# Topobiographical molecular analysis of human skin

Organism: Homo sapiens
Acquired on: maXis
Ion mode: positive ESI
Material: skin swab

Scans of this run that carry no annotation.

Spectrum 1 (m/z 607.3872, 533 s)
```text
* 115.1095 : 652
* 117.0901 : 207
* 173.1512 : 1000
* 185.1326 : 369
* 214.1546 : 404
* 231.1935 : 434
* 233.1712 : 399
* 243.1700 : 328
* 269.7162 : 278
* 272.1920 : 303
* 289.2367 : 288
* 298.7309 : 242
* 347.2759 : 293
* 423.3562 : 359
* 482.3705 : 187
* 597.9557 : 177
* 600.4300 : 182
* 600.9232 : 248
```

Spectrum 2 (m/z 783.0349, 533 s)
```text
* 115.1084 : 151
* 117.0889 : 144
* 173.1517 : 163
* 176.1388 : 99
* 177.1180 : 90
* 231.1902 : 106
* 243.1746 : 76
* 315.1729 : 113
* 330.2290 : 64
* 344.2225 : 61
* 365.1335 : 1000
* 366.1321 : 80
* 441.3047 : 61
* 772.5797 : 139
* 778.6852 : 68
* 779.5553 : 78
* 780.5923 : 892
* 781.0977 : 696
```

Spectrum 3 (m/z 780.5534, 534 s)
```text
* 115.1099 : 160
* 117.0872 : 92
* 173.1498 : 231
* 174.1485 : 97
* 217.0813 : 92
* 241.1913 : 122
* 283.2588 : 126
* 301.2191 : 118
* 328.9161 : 109
* 329.1748 : 97
* 337.0982 : 122
* 365.1333 : 1000
* 366.1343 : 261
* 387.2682 : 97
* 509.4611 : 97
* 713.6406 : 101
* 777.4005 : 101
* 777.5114 : 126
```

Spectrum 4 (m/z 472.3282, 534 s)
```text
* 175.0140 : 1000
* 176.0180 : 34
* 193.0253 : 69
* 315.1689 : 330
* 316.1756 : 31
* 455.3253 : 141
* 456.3303 : 66
```

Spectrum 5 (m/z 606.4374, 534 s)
```text
* 115.1102 : 575
* 117.0891 : 274
* 155.1010 : 301
* 155.1310 : 246
* 173.1520 : 301
* 231.1983 : 431
* 298.7413 : 274
* 337.1013 : 219
* 365.1349 : 377
* 429.2882 : 246
* 493.2823 : 308
* 597.9517 : 924
* 598.4551 : 1000
* 598.9534 : 253
* 600.4336 : 240
* 600.9426 : 246
* 603.4481 : 233
* 604.4498 : 219
```

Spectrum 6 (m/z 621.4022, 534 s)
```text
* 117.0678 : 469
* 135.0827 : 449
* 227.2000 : 428
* 249.1825 : 428
* 304.0067 : 469
* 309.9493 : 469
* 323.1927 : 510
* 329.2505 : 469
* 341.2742 : 428
* 365.1376 : 632
* 382.7662 : 428
* 464.8135 : 530
* 468.1328 : 469
* 477.3098 : 653
* 586.3193 : 510
* 618.4746 : 653
* 619.4149 : 694
* 619.4534 : 1000
```

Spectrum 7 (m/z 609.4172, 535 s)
```text
* 177.0917 : 119
* 201.1168 : 102
* 231.1939 : 165
* 272.1929 : 119
* 295.2151 : 132
* 493.2603 : 112
* 532.3828 : 106
* 597.9501 : 291
* 598.4516 : 281
* 598.9507 : 218
* 600.4325 : 294
* 600.9269 : 142
* 601.9257 : 122
* 606.4028 : 142
* 606.4662 : 1000
* 606.9673 : 779
* 607.4139 : 660
* 607.4661 : 515
```

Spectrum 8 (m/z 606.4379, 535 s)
```text
* 101.0940 : 165
* 115.1098 : 271
* 117.0884 : 229
* 157.1181 : 128
* 173.1517 : 470
* 175.1322 : 132
* 231.1946 : 271
* 272.1939 : 154
* 328.2665 : 132
* 356.7769 : 143
* 365.1373 : 207
* 369.2678 : 139
* 597.9540 : 1000
* 598.4571 : 560
* 598.9627 : 203
* 600.4312 : 489
* 600.9295 : 214
* 601.4233 : 135
```

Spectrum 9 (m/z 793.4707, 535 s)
```text
* 337.1026 : 1000
* 338.1057 : 202
* 339.1073 : 55
* 481.2757 : 39
* 569.2593 : 36
* 681.3802 : 46
```

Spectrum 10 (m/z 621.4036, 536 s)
```text
* 117.0872 : 697
* 166.1280 : 758
* 227.2001 : 697
* 231.0915 : 667
* 233.1694 : 727
* 279.2012 : 697
* 281.1347 : 727
* 283.2621 : 697
* 301.7266 : 667
* 314.1568 : 636
* 339.2242 : 758
* 339.2572 : 879
* 357.2803 : 758
* 365.1300 : 1000
* 404.3308 : 818
* 427.3612 : 818
* 503.3080 : 697
* 619.4294 : 667
```

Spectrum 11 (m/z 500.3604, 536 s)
```text
* 124.1170 : 31
* 135.1105 : 31
* 163.1561 : 33
* 175.0133 : 1000
* 176.0188 : 177
* 177.0187 : 35
* 177.0889 : 73
* 193.0252 : 106
* 214.9599 : 36
* 216.0339 : 33
* 315.1709 : 313
* 316.1703 : 135
* 403.1084 : 45
* 439.8262 : 33
* 455.3244 : 251
* 456.3271 : 97
* 457.3353 : 35
* 485.4013 : 33
```

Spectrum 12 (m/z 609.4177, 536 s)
```text
* 115.1088 : 162
* 173.1499 : 215
* 231.1892 : 134
* 269.7206 : 173
* 429.2817 : 159
* 595.3128 : 95
* 597.9500 : 412
* 598.4575 : 236
* 598.9545 : 317
* 599.4591 : 148
* 600.4240 : 222
* 600.9272 : 352
* 601.4235 : 141
* 606.3944 : 141
* 606.4666 : 817
* 606.9688 : 1000
* 607.4132 : 137
* 607.4708 : 408
```

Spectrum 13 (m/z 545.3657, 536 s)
```text
* 129.0513 : 412
* 177.0889 : 490
* 185.1094 : 451
* 234.1480 : 471
* 265.0839 : 1000
* 270.9741 : 431
* 313.2483 : 510
* 337.1039 : 745
* 401.8081 : 471
* 405.2260 : 314
* 414.3830 : 372
* 491.3944 : 372
* 543.4003 : 883
```

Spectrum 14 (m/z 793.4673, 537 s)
```text
* 129.0535 : 51
* 147.1149 : 40
* 201.1095 : 56
* 293.1853 : 44
* 309.2780 : 63
* 337.1028 : 1000
* 338.1042 : 380
* 339.1090 : 45
* 350.1907 : 42
* 477.3105 : 47
* 481.2687 : 120
* 482.2945 : 63
* 483.2879 : 44
* 535.3083 : 45
* 569.2509 : 44
* 681.3938 : 57
* 790.5670 : 45
* 791.5991 : 44
```

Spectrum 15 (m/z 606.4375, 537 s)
```text
* 155.1308 : 299
* 173.1485 : 557
* 199.0218 : 268
* 225.0700 : 474
* 233.1713 : 371
* 243.1746 : 268
* 298.7420 : 268
* 328.2521 : 309
* 337.1026 : 268
* 365.1317 : 588
* 433.2538 : 474
* 493.2729 : 629
* 521.2277 : 299
* 556.4482 : 278
* 597.9511 : 989
* 598.4612 : 1000
* 598.9542 : 320
* 600.4281 : 361
```

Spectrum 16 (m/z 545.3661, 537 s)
```text
* 120.9632 : 526
* 175.1548 : 632
* 185.1114 : 737
* 186.1172 : 500
* 225.1818 : 658
* 237.9694 : 526
* 265.0803 : 1000
* 266.0807 : 632
* 298.3173 : 553
* 337.1064 : 895
* 338.1156 : 500
* 369.7969 : 526
* 458.2445 : 526
* 507.4037 : 447
* 508.4005 : 421
* 509.3924 : 500
* 543.4161 : 368
```

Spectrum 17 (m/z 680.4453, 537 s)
```text
* 141.1078 : 34
* 251.0463 : 65
* 327.0770 : 124
* 337.1028 : 524
* 338.1025 : 154
* 365.1334 : 1000
* 366.1352 : 322
* 367.1436 : 86
* 383.1407 : 169
* 384.1373 : 39
* 439.1997 : 299
* 440.2009 : 76
* 495.2657 : 74
* 607.3888 : 72
* 663.4487 : 313
* 664.4542 : 217
* 665.4581 : 62
```

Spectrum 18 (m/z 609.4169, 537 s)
```text
* 115.1104 : 199
* 137.0912 : 181
* 173.1512 : 269
* 175.1338 : 170
* 231.1926 : 292
* 243.1813 : 175
* 272.1930 : 275
* 337.1026 : 368
* 597.9532 : 322
* 598.4557 : 351
* 599.4635 : 252
* 600.4347 : 234
* 601.4216 : 252
* 606.4008 : 316
* 606.4643 : 1000
* 606.9625 : 953
* 607.4105 : 456
* 607.4657 : 462
```

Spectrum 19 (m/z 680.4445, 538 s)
```text
* 251.0459 : 61
* 327.0761 : 127
* 337.1037 : 716
* 338.1040 : 118
* 363.1667 : 43
* 365.1332 : 1000
* 366.1371 : 296
* 367.1362 : 51
* 383.1393 : 237
* 384.1435 : 80
* 439.2002 : 214
* 440.2029 : 70
* 495.2671 : 113
* 496.2693 : 101
* 607.3931 : 53
* 663.4512 : 490
* 664.4545 : 217
* 665.4593 : 43
```

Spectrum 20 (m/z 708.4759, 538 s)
```text
* 251.0388 : 32
* 327.0772 : 49
* 328.0776 : 34
* 365.1338 : 1000
* 366.1356 : 226
* 367.1359 : 78
* 383.1396 : 97
* 384.1396 : 71
* 439.2035 : 125
* 440.2033 : 32
* 495.2627 : 69
* 496.2707 : 31
* 607.3890 : 40
* 663.4502 : 116
* 664.4585 : 112
```

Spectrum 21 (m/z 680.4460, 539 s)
```text
* 261.1038 : 48
* 327.0763 : 151
* 328.0810 : 40
* 337.1025 : 594
* 338.1063 : 122
* 365.1338 : 1000
* 366.1382 : 215
* 367.1406 : 87
* 383.1377 : 225
* 439.2015 : 228
* 440.2025 : 64
* 495.2583 : 119
* 496.2711 : 37
* 607.3909 : 86
* 608.3962 : 42
* 663.4521 : 475
* 664.4554 : 289
* 665.4617 : 46
```

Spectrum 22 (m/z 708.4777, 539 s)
```text
* 251.0475 : 55
* 307.1058 : 39
* 327.0743 : 95
* 328.0736 : 50
* 365.1333 : 1000
* 366.1383 : 187
* 367.1444 : 62
* 379.3045 : 37
* 383.1375 : 131
* 384.1375 : 54
* 439.2051 : 195
* 440.2052 : 122
* 441.2095 : 35
* 495.2650 : 99
* 496.2683 : 41
* 551.3259 : 41
* 663.4516 : 404
* 664.4625 : 186
```

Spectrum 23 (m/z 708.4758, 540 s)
```text
* 327.0747 : 77
* 365.1338 : 1000
* 366.1358 : 325
* 367.1426 : 31
* 383.1371 : 112
* 384.1400 : 49
* 439.2004 : 100
* 495.2629 : 74
* 496.2720 : 45
* 663.4520 : 271
* 664.4530 : 195
* 665.4570 : 30
```

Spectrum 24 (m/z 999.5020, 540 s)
```text
* 122.1007 : 57
* 123.1266 : 60
* 175.1364 : 63
* 184.8862 : 78
* 267.8705 : 84
* 277.8805 : 69
* 317.1875 : 63
* 337.1034 : 1000
* 338.1051 : 451
* 339.1100 : 69
* 375.2804 : 60
* 403.0444 : 63
* 447.2540 : 63
* 495.2846 : 72
* 551.3290 : 66
* 659.4319 : 69
* 685.4313 : 239
* 686.4294 : 78
```

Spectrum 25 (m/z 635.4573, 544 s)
```text
* 141.1078 : 336
* 173.1541 : 822
* 214.1547 : 252
* 239.1270 : 243
* 249.2045 : 234
* 269.7155 : 439
* 283.2664 : 355
* 313.1920 : 234
* 320.1902 : 252
* 337.1024 : 626
* 338.1046 : 495
* 626.9641 : 897
* 627.4763 : 1000
* 628.0284 : 243
* 629.4576 : 374
* 629.9526 : 374
* 632.0956 : 262
* 633.2640 : 243
```

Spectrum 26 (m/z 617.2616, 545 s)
```text
* 101.0593 : 289
* 111.0414 : 415
* 117.0894 : 176
* 129.0527 : 472
* 154.9624 : 164
* 255.1935 : 484
* 327.2501 : 988
* 328.2545 : 409
* 329.1559 : 226
* 330.1628 : 252
* 345.2635 : 220
* 367.0455 : 164
* 438.2961 : 201
* 455.2965 : 447
* 456.3064 : 226
* 473.3084 : 421
* 599.4522 : 1000
* 600.4563 : 453
```

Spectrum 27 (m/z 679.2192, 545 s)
```text
* 231.1912 : 31
* 327.0748 : 81
* 337.1043 : 609
* 338.1050 : 95
* 339.1081 : 52
* 365.1331 : 1000
* 366.1392 : 196
* 367.1421 : 51
* 383.1368 : 117
* 384.1347 : 31
* 439.2021 : 102
* 440.2040 : 32
* 663.4470 : 158
* 664.4532 : 81
```

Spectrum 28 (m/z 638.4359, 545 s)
```text
* 115.1095 : 270
* 116.0783 : 133
* 117.0908 : 138
* 137.1052 : 133
* 173.1519 : 219
* 315.1231 : 153
* 337.1092 : 332
* 369.2707 : 143
* 622.4437 : 153
* 625.4681 : 168
* 626.9613 : 138
* 627.4918 : 240
* 629.4484 : 286
* 629.9583 : 158
* 635.4828 : 990
* 635.9882 : 1000
* 636.4462 : 250
* 636.4966 : 327
```

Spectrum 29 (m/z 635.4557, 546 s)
```text
* 118.0898 : 231
* 149.0990 : 246
* 173.1555 : 731
* 214.1533 : 223
* 231.1939 : 292
* 233.1705 : 231
* 311.2121 : 300
* 337.1063 : 469
* 385.8030 : 208
* 445.3223 : 254
* 506.2966 : 208
* 626.9733 : 1000
* 627.4724 : 523
* 627.9813 : 377
* 629.4460 : 385
* 629.9337 : 438
* 633.2611 : 208
* 633.4199 : 400
```

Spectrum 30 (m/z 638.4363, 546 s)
```text
* 117.0868 : 103
* 173.1514 : 169
* 233.1707 : 119
* 269.7169 : 121
* 294.1734 : 71
* 325.1976 : 87
* 371.2437 : 84
* 405.3150 : 74
* 430.2597 : 79
* 623.1802 : 74
* 627.4735 : 201
* 627.9798 : 193
* 629.9550 : 103
* 630.4362 : 108
* 635.4887 : 1000
* 635.9868 : 784
* 636.4856 : 514
* 636.8133 : 79
```

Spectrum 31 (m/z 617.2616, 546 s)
```text
* 111.0414 : 534
* 129.0538 : 294
* 201.1079 : 333
* 255.1934 : 422
* 309.2733 : 147
* 327.2499 : 1000
* 328.2520 : 515
* 329.1541 : 142
* 329.2580 : 186
* 341.2697 : 324
* 345.2570 : 196
* 437.2769 : 137
* 455.2981 : 231
* 473.3073 : 412
* 592.5464 : 147
* 599.4526 : 481
* 600.4506 : 142
* 615.4263 : 231
```

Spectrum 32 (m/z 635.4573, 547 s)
```text
* 115.1091 : 376
* 117.0909 : 436
* 173.1497 : 497
* 231.1898 : 242
* 233.1704 : 248
* 256.1666 : 221
* 283.2575 : 376
* 330.2326 : 201
* 337.1046 : 476
* 365.1384 : 248
* 371.2435 : 242
* 443.8423 : 221
* 564.3692 : 201
* 626.9749 : 1000
* 627.4770 : 490
* 627.9810 : 443
* 628.4831 : 449
* 629.9497 : 262
```

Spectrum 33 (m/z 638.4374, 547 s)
```text
* 137.1029 : 69
* 173.1520 : 129
* 175.1320 : 95
* 231.1935 : 80
* 233.1796 : 69
* 239.1669 : 60
* 243.1714 : 58
* 269.7166 : 80
* 272.1962 : 82
* 337.1013 : 84
* 356.7844 : 71
* 365.7858 : 60
* 626.9722 : 159
* 627.4723 : 200
* 627.9772 : 77
* 635.4859 : 826
* 635.9878 : 1000
* 636.4905 : 458
```

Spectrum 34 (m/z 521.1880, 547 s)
```text
* 107.9676 : 639
* 117.0958 : 694
* 176.0137 : 556
* 178.0946 : 556
* 179.0947 : 556
* 209.0775 : 556
* 209.1149 : 639
* 221.1337 : 889
* 323.2964 : 722
* 363.1691 : 1000
* 364.1706 : 694
* 379.1922 : 750
* 394.7772 : 556
* 447.3886 : 694
* 483.8300 : 611
* 519.3666 : 556
* 519.4000 : 1000
* 519.4480 : 556
```

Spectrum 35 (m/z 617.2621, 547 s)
```text
* 101.0595 : 146
* 111.0445 : 237
* 129.0538 : 178
* 173.1582 : 115
* 183.0974 : 111
* 243.1684 : 111
* 255.1926 : 530
* 327.2514 : 1000
* 328.2547 : 138
* 329.1579 : 127
* 365.1281 : 142
* 377.2062 : 111
* 455.2972 : 202
* 473.3167 : 213
* 474.3134 : 277
* 512.8713 : 107
* 599.4472 : 656
* 600.4539 : 304
```

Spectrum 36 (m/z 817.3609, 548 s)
```text
* 101.0579 : 672
* 111.0408 : 1000
* 129.0514 : 982
* 135.1173 : 448
* 327.2498 : 741
* 337.0975 : 431
* 338.1081 : 552
* 347.2723 : 414
* 365.1335 : 535
* 441.2031 : 500
* 503.3390 : 482
* 549.3381 : 1000
* 579.3021 : 431
* 600.2823 : 517
* 695.3952 : 1000
* 768.0601 : 414
* 799.5557 : 982
* 800.5631 : 741
```

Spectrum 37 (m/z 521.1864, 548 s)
```text
* 105.0336 : 1000
* 123.0450 : 422
* 151.1426 : 444
* 161.0197 : 533
* 179.0973 : 578
* 180.0457 : 444
* 232.9023 : 489
* 241.1511 : 444
* 259.9128 : 556
* 265.9671 : 422
* 266.9180 : 467
* 274.0032 : 467
* 302.1963 : 533
* 330.2000 : 422
* 337.1035 : 645
* 365.1348 : 467
* 408.0049 : 444
* 475.3787 : 444
```

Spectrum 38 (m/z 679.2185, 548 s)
```text
* 243.1807 : 30
* 327.0704 : 57
* 337.1023 : 570
* 338.1067 : 84
* 365.1337 : 1000
* 366.1364 : 243
* 367.1363 : 45
* 383.1355 : 35
* 663.4495 : 39
* 676.6056 : 33
```

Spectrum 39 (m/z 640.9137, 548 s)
```text
* 127.0758 : 51
* 173.1501 : 81
* 185.1373 : 53
* 214.1531 : 78
* 231.1964 : 87
* 271.0787 : 59
* 301.7196 : 61
* 337.0987 : 68
* 359.2520 : 62
* 369.2595 : 70
* 385.2206 : 49
* 628.9915 : 49
* 629.4546 : 72
* 637.3985 : 51
* 637.9662 : 1000
* 638.4658 : 958
* 638.5317 : 81
* 638.9677 : 439
```

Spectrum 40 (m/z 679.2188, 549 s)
```text
* 233.1723 : 35
* 283.2637 : 35
* 337.1013 : 634
* 338.1049 : 121
* 365.1330 : 1000
* 366.1366 : 278
* 367.1382 : 62
* 383.1384 : 31
* 439.1982 : 43
* 664.4516 : 40
* 677.6190 : 34
```

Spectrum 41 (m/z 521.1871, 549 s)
```text
* 105.0316 : 590
* 156.1029 : 539
* 177.0901 : 1000
* 184.8878 : 539
* 226.9304 : 513
* 231.0853 : 539
* 246.1350 : 590
* 256.0552 : 487
* 322.0214 : 565
* 355.1413 : 539
* 363.1645 : 410
* 364.1724 : 667
* 365.1301 : 513
* 366.1318 : 590
* 369.8809 : 487
* 379.1960 : 539
* 457.4233 : 487
* 519.4025 : 487
```

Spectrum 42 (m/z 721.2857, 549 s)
```text
* 118.1048 : 500
* 141.0865 : 500
* 177.0883 : 1000
* 178.0956 : 458
* 285.8008 : 500
* 337.1081 : 833
* 365.1258 : 604
* 378.1939 : 542
* 380.1994 : 458
* 381.1129 : 583
* 382.1169 : 646
* 414.8322 : 542
* 599.2792 : 479
* 620.4629 : 583
* 634.9378 : 500
* 717.5107 : 792
* 719.3613 : 646
* 719.5015 : 875
```

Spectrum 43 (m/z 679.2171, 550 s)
```text
* 269.7188 : 34
* 283.2633 : 38
* 337.1022 : 652
* 338.1050 : 188
* 365.1340 : 1000
* 366.1381 : 249
* 367.1437 : 80
* 384.1368 : 31
* 663.4500 : 39
* 664.4430 : 48
* 677.6094 : 35
```

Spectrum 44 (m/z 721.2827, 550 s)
```text
* 105.0305 : 563
* 106.0365 : 521
* 109.0632 : 583
* 109.0985 : 542
* 179.0993 : 521
* 201.1140 : 417
* 226.9514 : 479
* 299.2451 : 396
* 339.2680 : 500
* 344.0712 : 583
* 364.8965 : 417
* 381.1046 : 1000
* 383.1397 : 438
* 405.8593 : 417
* 441.3075 : 417
* 537.4224 : 417
* 718.0236 : 479
* 719.4921 : 583
```

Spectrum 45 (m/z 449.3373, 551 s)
```text
* 133.0786 : 179
* 184.8824 : 179
* 217.0989 : 162
* 227.9469 : 179
* 239.1423 : 265
* 282.9543 : 162
* 283.0480 : 171
* 309.1553 : 196
* 309.2707 : 265
* 310.2749 : 385
* 329.1965 : 171
* 338.1046 : 162
* 365.1309 : 1000
* 365.8922 : 196
* 366.1340 : 385
* 405.3521 : 222
* 406.3586 : 171
* 433.2106 : 188
```

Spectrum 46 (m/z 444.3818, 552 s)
```text
* 90.9720 : 44
* 91.0498 : 44
* 107.0852 : 48
* 107.9676 : 40
* 109.1047 : 48
* 121.1010 : 44
* 175.1469 : 46
* 193.9443 : 42
* 208.9280 : 48
* 226.9544 : 50
* 265.2501 : 110
* 293.1512 : 44
* 309.2759 : 1000
* 310.2796 : 247
* 410.2570 : 46
* 427.3810 : 80
* 428.3784 : 70
* 442.3162 : 44
```

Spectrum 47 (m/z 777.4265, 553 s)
```text
* 187.1222 : 385
* 187.1576 : 369
* 193.0234 : 369
* 214.1678 : 400
* 273.2076 : 385
* 337.1077 : 585
* 352.1095 : 385
* 377.1879 : 492
* 399.1732 : 631
* 417.1867 : 631
* 418.1855 : 461
* 427.2093 : 369
* 464.3167 : 369
* 603.4709 : 385
* 637.2990 : 554
* 756.4890 : 523
* 774.5727 : 446
* 775.5649 : 1000
```

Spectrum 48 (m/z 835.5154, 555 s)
```text
* 213.1273 : 393
* 234.1723 : 447
* 247.1497 : 411
* 283.1516 : 429
* 324.2300 : 429
* 337.1006 : 464
* 360.8592 : 429
* 365.1332 : 1000
* 396.9052 : 411
* 415.2615 : 429
* 455.7792 : 429
* 496.8300 : 482
* 543.3751 : 429
* 655.6338 : 411
* 709.3976 : 625
* 832.6140 : 696
* 832.6855 : 411
* 833.5812 : 607
```

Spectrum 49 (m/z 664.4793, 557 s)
```text
* 101.0979 : 414
* 107.9614 : 414
* 117.0867 : 657
* 117.1022 : 400
* 173.1511 : 885
* 174.1563 : 429
* 233.1703 : 457
* 250.2003 : 386
* 365.1351 : 1000
* 366.1372 : 400
* 536.3950 : 343
* 655.9959 : 728
* 656.4992 : 943
* 658.4621 : 457
* 658.9164 : 357
* 661.4428 : 557
* 661.4798 : 414
* 662.4962 : 543
```

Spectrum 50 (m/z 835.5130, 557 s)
```text
* 107.9676 : 622
* 129.0489 : 622
* 257.2050 : 622
* 272.1699 : 675
* 336.1384 : 649
* 337.0946 : 594
* 350.8717 : 594
* 365.1314 : 838
* 382.2646 : 594
* 415.8208 : 649
* 455.2276 : 622
* 515.8833 : 594
* 684.4832 : 622
* 709.4092 : 783
* 780.8964 : 675
* 831.1147 : 838
* 831.6085 : 622
* 832.6022 : 1000
```

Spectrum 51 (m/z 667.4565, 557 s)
```text
* 115.1130 : 96
* 116.1147 : 85
* 232.2003 : 146
* 283.2453 : 85
* 284.2065 : 85
* 299.2348 : 100
* 323.2355 : 96
* 329.2721 : 100
* 365.1410 : 178
* 556.4573 : 93
* 655.9955 : 171
* 656.4921 : 132
* 658.4727 : 128
* 658.9674 : 114
* 659.4575 : 146
* 664.5066 : 577
* 665.0102 : 1000
* 665.5130 : 463
```

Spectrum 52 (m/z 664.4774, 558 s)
```text
* 117.0884 : 342
* 173.1514 : 581
* 175.1305 : 385
* 231.1935 : 282
* 233.1741 : 350
* 243.1715 : 350
* 321.1601 : 265
* 337.1050 : 308
* 356.7844 : 265
* 365.1336 : 1000
* 495.2650 : 256
* 601.4211 : 368
* 655.9968 : 496
* 656.4939 : 1000
* 657.0009 : 282
* 658.1564 : 265
* 659.9855 : 350
* 662.2138 : 248
```

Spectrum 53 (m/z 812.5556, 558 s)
```text
* 129.0558 : 110
* 157.1188 : 119
* 173.1519 : 301
* 201.1066 : 201
* 250.9084 : 105
* 283.2657 : 160
* 284.2582 : 119
* 313.1955 : 105
* 365.1376 : 155
* 471.3344 : 110
* 648.4655 : 110
* 744.2246 : 105
* 803.5994 : 105
* 808.6733 : 142
* 809.2566 : 119
* 809.6174 : 712
* 810.1123 : 950
* 810.6157 : 1000
```

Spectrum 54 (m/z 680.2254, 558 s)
```text
* 283.2584 : 59
* 284.2667 : 33
* 337.1028 : 659
* 338.1067 : 102
* 339.0964 : 35
* 365.1333 : 1000
* 366.1351 : 307
* 367.1373 : 59
```

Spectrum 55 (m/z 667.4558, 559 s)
```text
* 115.1109 : 101
* 173.1509 : 104
* 174.1538 : 49
* 233.1755 : 92
* 270.2154 : 65
* 365.1366 : 61
* 369.2542 : 58
* 546.3687 : 45
* 655.9940 : 149
* 656.4992 : 215
* 657.0017 : 76
* 658.0034 : 45
* 658.4697 : 87
* 659.4689 : 90
* 663.4973 : 52
* 664.5088 : 1000
* 665.0087 : 673
* 665.5081 : 535
```

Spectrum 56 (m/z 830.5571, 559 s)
```text
* 95.0850 : 396
* 101.0601 : 672
* 111.0401 : 655
* 129.0513 : 707
* 215.1258 : 396
* 241.0894 : 396
* 255.1875 : 414
* 272.1929 : 483
* 292.1173 : 396
* 295.1835 : 431
* 329.1965 : 396
* 341.2637 : 707
* 541.3704 : 1000
* 687.4460 : 552
* 688.4402 : 431
* 709.4083 : 880
* 813.6066 : 552
* 828.5111 : 586
```

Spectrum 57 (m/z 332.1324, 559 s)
```text
* 90.9758 : 40
* 105.0321 : 263
* 106.0358 : 80
* 107.9667 : 50
* 149.0574 : 1000
* 150.0618 : 114
* 153.1241 : 52
* 183.2048 : 42
* 294.2824 : 54
* 295.1907 : 38
* 329.2037 : 40
```

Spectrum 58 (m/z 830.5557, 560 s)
```text
* 111.0423 : 529
* 129.0505 : 615
* 261.7046 : 308
* 327.2464 : 298
* 329.1533 : 260
* 341.2664 : 1000
* 367.1370 : 356
* 469.3124 : 260
* 543.2849 : 317
* 669.4186 : 269
* 670.4119 : 289
* 687.4348 : 587
* 688.4399 : 433
* 709.4211 : 500
* 813.5747 : 491
* 814.5781 : 260
* 815.5694 : 269
* 827.6494 : 337
```

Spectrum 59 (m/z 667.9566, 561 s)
```text
* 115.1120 : 131
* 117.0908 : 139
* 173.1514 : 157
* 231.1929 : 95
* 243.1662 : 100
* 269.7176 : 126
* 289.2279 : 98
* 337.1111 : 93
* 365.1290 : 93
* 389.2521 : 100
* 656.4932 : 177
* 656.9970 : 260
* 661.5324 : 93
* 664.5096 : 805
* 665.0119 : 1000
* 665.1090 : 123
* 665.5107 : 476
* 666.0065 : 203
```

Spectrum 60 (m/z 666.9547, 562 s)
```text
* 115.1088 : 87
* 173.1530 : 73
* 174.1521 : 66
* 231.1933 : 74
* 233.1712 : 98
* 353.0740 : 49
* 354.0864 : 65
* 429.2816 : 62
* 498.8662 : 60
* 655.9895 : 112
* 656.4948 : 87
* 656.9993 : 92
* 657.5060 : 85
* 658.4777 : 81
* 658.9736 : 100
* 663.9785 : 58
* 664.5080 : 946
* 665.0091 : 1000
```

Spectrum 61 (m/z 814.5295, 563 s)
```text
* 115.1113 : 127
* 117.0893 : 106
* 173.1502 : 123
* 231.1943 : 158
* 254.8794 : 86
* 267.8543 : 82
* 365.1357 : 178
* 377.1887 : 116
* 401.2144 : 96
* 424.7305 : 86
* 718.5190 : 92
* 728.4013 : 82
* 766.1382 : 92
* 805.1780 : 89
* 810.6113 : 99
* 811.1183 : 168
* 812.0919 : 1000
* 812.5927 : 750
```

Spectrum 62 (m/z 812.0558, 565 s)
```text
* 99.0791 : 78
* 115.1075 : 175
* 117.0900 : 94
* 173.1514 : 159
* 226.9364 : 78
* 231.1952 : 97
* 274.1514 : 70
* 283.2618 : 191
* 284.2586 : 92
* 323.1082 : 73
* 337.0907 : 129
* 365.1346 : 119
* 429.2847 : 73
* 468.8644 : 67
* 808.6803 : 89
* 809.6165 : 1000
* 809.6826 : 232
* 810.1147 : 968
```

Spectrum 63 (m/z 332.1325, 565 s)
```text
* 105.0322 : 192
* 148.8223 : 49
* 149.0584 : 1000
* 150.0607 : 122
* 179.0840 : 43
* 184.8905 : 47
* 191.1002 : 45
* 229.1010 : 39
* 241.1481 : 49
* 295.2195 : 39
* 313.1428 : 45
```

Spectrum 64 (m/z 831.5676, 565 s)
```text
* 101.0540 : 216
* 111.0446 : 243
* 129.0531 : 567
* 227.0293 : 207
* 233.1725 : 216
* 262.1163 : 225
* 277.9236 : 216
* 291.1938 : 216
* 309.2704 : 342
* 327.2478 : 514
* 328.2521 : 306
* 341.2654 : 1000
* 353.8388 : 252
* 365.1331 : 243
* 415.2334 : 225
* 491.3767 : 216
* 827.6567 : 261
* 829.1426 : 297
```

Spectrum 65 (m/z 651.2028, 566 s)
```text
* 337.1029 : 1000
* 338.1056 : 264
* 649.4641 : 109
```

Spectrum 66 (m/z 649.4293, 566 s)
```text
* 337.1020 : 1000
* 338.1046 : 162
* 339.1061 : 58
* 646.5012 : 49
```

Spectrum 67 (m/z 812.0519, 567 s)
```text
* 115.1100 : 132
* 117.0895 : 89
* 173.1508 : 203
* 174.1546 : 122
* 185.1351 : 81
* 227.1282 : 73
* 231.1894 : 119
* 283.2643 : 219
* 291.2176 : 81
* 311.2143 : 95
* 328.2665 : 73
* 337.1046 : 160
* 365.1323 : 81
* 385.7869 : 73
* 429.2828 : 111
* 808.6833 : 189
* 809.6119 : 800
* 810.1150 : 1000
```

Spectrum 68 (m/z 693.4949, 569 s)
```text
* 113.0628 : 366
* 115.1089 : 563
* 117.0909 : 535
* 173.1487 : 1000
* 174.1582 : 408
* 175.1345 : 620
* 190.1174 : 380
* 231.1898 : 352
* 255.2337 : 338
* 324.2958 : 352
* 347.2928 : 352
* 353.0724 : 408
* 365.1272 : 775
* 421.4059 : 394
* 429.2785 : 775
* 685.0022 : 859
* 691.2098 : 437
* 691.5146 : 690
```

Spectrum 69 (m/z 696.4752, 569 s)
```text
* 115.1121 : 157
* 117.0889 : 101
* 173.1523 : 105
* 185.1312 : 109
* 282.2157 : 97
* 302.8188 : 101
* 327.7443 : 101
* 365.1384 : 121
* 381.1063 : 153
* 387.2675 : 105
* 389.2543 : 93
* 527.8144 : 101
* 527.8784 : 113
* 530.8333 : 117
* 685.0127 : 161
* 693.5272 : 847
* 694.0311 : 1000
* 694.5255 : 448
```

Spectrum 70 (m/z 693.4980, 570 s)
```text
* 117.0884 : 545
* 157.1255 : 424
* 173.1534 : 606
* 229.1611 : 364
* 231.1899 : 788
* 233.1997 : 409
* 256.2343 : 439
* 289.2391 : 379
* 300.2226 : 470
* 365.1362 : 576
* 381.1067 : 864
* 382.1074 : 409
* 683.1315 : 364
* 685.0195 : 621
* 685.5093 : 545
* 686.0185 : 864
* 688.0253 : 364
* 691.8737 : 1000
```

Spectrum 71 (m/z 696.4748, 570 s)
```text
* 115.1102 : 115
* 117.0868 : 77
* 133.0871 : 59
* 173.1499 : 129
* 175.1304 : 67
* 231.1960 : 91
* 233.1719 : 73
* 269.7205 : 61
* 337.1049 : 67
* 381.1137 : 79
* 381.2683 : 81
* 685.0098 : 71
* 685.5186 : 73
* 693.5284 : 1000
* 693.8587 : 95
* 694.0315 : 604
* 694.5302 : 354
* 694.8798 : 59
```

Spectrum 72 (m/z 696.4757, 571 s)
```text
* 115.1078 : 69
* 173.1515 : 140
* 174.1589 : 59
* 175.1253 : 50
* 214.1502 : 65
* 231.1924 : 87
* 233.1721 : 54
* 337.1045 : 81
* 365.1421 : 69
* 381.1093 : 72
* 679.4763 : 51
* 685.0087 : 50
* 685.5168 : 72
* 687.4947 : 56
* 687.9979 : 68
* 693.5286 : 963
* 694.0316 : 1000
* 694.5334 : 415
```

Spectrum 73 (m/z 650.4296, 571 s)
```text
* 95.0860 : 32
* 105.0321 : 84
* 123.0428 : 53
* 177.0884 : 216
* 178.0925 : 74
* 270.1989 : 43
* 305.1342 : 36
* 309.2776 : 50
* 311.2925 : 132
* 312.2957 : 82
* 337.0305 : 32
* 337.1024 : 1000
* 338.1069 : 220
* 339.1081 : 49
* 377.1902 : 74
* 378.1961 : 104
* 634.4297 : 34
* 648.4419 : 36
```

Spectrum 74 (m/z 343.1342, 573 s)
```text
* 105.0326 : 401
* 107.9634 : 61
* 111.1116 : 61
* 149.0576 : 61
* 152.0606 : 61
* 163.0731 : 1000
* 164.0775 : 231
* 165.0773 : 61
* 206.8868 : 77
* 227.1640 : 87
* 240.2319 : 67
* 322.9424 : 67
* 327.0746 : 54
* 341.2633 : 45
```
